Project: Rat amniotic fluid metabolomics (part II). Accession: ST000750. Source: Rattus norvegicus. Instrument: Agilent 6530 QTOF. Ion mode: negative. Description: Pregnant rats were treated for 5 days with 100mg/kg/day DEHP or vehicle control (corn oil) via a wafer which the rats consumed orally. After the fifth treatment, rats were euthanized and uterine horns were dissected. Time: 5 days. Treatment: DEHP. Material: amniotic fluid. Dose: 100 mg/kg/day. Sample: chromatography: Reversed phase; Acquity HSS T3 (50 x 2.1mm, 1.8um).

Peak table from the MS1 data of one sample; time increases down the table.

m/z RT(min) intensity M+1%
771.218 8.49 2.6e3 -
459.124 8.50 9.7e2 -
473.005 8.50 9.4e2 -
477.095 8.50 9.2e2 -
744.244 8.51 1.4e3 83
897.317 8.51 9.1e2 90
505.977 8.52 3.0e3 25
831.227 8.52 2.5e3 56
441.122 8.52 2.2e3 -
443.106 8.52 1.6e3 26
471.008 8.52 1.4e3 -
383.282 8.52 1.2e3 -
221.133 8.52 1.2e3 -
509.970 8.52 1.1e3 -
565.990 8.52 9.3e2 -
445.061 8.52 1.9e3 36
755.248 8.52 1.5e3 -
569.148 8.52 1.3e3 47
790.191 8.52 8.6e2 -
894.311 8.53 3.2e3 123
143.086 8.53 1.8e3 -
710.250 8.53 1.7e3 91
779.243 8.53 1.3e3 -
435.161 8.53 1.2e3 -
928.306 8.53 8.9e2 73
283.134 8.54 2.0e3 -
791.199 8.54 1.3e3 52
739.227 8.54 1.1e3 88
783.214 8.55 1.4e3 -
765.198 8.55 1.2e3 56
774.211 8.55 1.1e3 -
476.095 8.56 3.4e3 37
467.065 8.56 8.6e2 -
844.220 8.57 2.1e3 39
849.230 8.57 1.8e3 43
773.218 8.57 1.4e3 -
479.108 8.57 1.3e3 33
491.061 8.57 1.2e3 40
772.220 8.57 1.2e3 -
533.240 8.57 8.5e2 -
